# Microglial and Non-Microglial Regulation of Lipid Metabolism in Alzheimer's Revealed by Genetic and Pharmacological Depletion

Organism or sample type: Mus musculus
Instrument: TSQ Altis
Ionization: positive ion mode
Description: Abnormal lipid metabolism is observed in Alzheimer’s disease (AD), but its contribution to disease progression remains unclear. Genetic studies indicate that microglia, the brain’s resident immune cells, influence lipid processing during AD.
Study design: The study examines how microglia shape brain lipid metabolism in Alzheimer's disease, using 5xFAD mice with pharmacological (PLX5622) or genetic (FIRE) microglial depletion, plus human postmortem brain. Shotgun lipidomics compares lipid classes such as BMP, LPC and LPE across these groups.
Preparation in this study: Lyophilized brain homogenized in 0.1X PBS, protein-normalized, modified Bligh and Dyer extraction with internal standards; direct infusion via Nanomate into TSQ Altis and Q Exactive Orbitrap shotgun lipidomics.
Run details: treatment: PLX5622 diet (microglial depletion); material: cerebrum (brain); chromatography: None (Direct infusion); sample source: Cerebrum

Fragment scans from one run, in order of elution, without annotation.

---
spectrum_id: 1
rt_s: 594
data:
  - [834.7582, 5102]
  - [832.8909, 3767]
  - [820.6245, 4160]
  - [817.7777, 4299]
  - [816.6981, 9999]
  - [807.6158, 3679]
  - [806.4836, 3845]
  - [790.7443, 3657]
  - [692.6556, 5878]
  - [625.4973, 3056]

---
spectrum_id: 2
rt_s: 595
data:
  - [835.7860, 2876]
  - [834.7418, 3261]
  - [817.9028, 4228]
  - [816.7559, 8134]
  - [806.8423, 7441]
  - [709.4172, 4365]
  - [692.5740, 9999]
  - [625.5038, 3549]
  - [611.0031, 3142]
  - [609.4581, 3962]

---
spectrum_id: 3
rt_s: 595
data:
  - [834.8973, 7011]
  - [816.5638, 7392]
  - [806.7864, 4780]
  - [693.6811, 5590]
  - [692.6583, 9999]
  - [684.4167, 6469]
  - [668.8526, 7646]
  - [667.2670, 3906]
  - [659.5007, 3532]
  - [623.2681, 4826]

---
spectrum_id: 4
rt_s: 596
data:
  - [837.0833, 3349]
  - [833.7748, 3520]
  - [832.6256, 3823]
  - [818.6323, 2922]
  - [817.6687, 6572]
  - [816.8519, 9999]
  - [692.5165, 8393]
  - [655.4167, 2937]
  - [639.5056, 4480]
  - [625.4686, 4880]

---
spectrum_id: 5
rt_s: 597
data:
  - [832.8731, 4160]
  - [818.8250, 2700]
  - [817.8775, 6240]
  - [816.6512, 7494]
  - [807.7558, 3391]
  - [806.8027, 9999]
  - [692.5151, 6801]
  - [666.1796, 4799]
  - [653.3348, 3803]
  - [623.4319, 7655]

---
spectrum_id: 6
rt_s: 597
data:
  - [845.8336, 4196]
  - [834.8594, 4506]
  - [833.7898, 4631]
  - [827.5002, 4196]
  - [819.5823, 4902]
  - [807.5406, 4641]
  - [806.7007, 9999]
  - [692.6243, 8383]
  - [625.6291, 4787]
  - [623.7214, 4929]

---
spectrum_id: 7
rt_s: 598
data:
  - [818.7727, 2866]
  - [816.8411, 9999]
  - [807.9573, 3056]
  - [806.8660, 2927]
  - [800.5834, 3401]
  - [757.6697, 2763]
  - [727.6060, 3318]
  - [693.6470, 4365]
  - [692.5437, 7367]
  - [670.2171, 3064]

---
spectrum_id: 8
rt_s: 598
data:
  - [834.7258, 4675]
  - [832.6229, 4829]
  - [816.5536, 7509]
  - [806.4900, 3811]
  - [726.5555, 5551]
  - [692.6093, 9999]
  - [669.4753, 3527]
  - [639.3569, 6547]
  - [625.3503, 7719]
  - [609.3483, 4956]
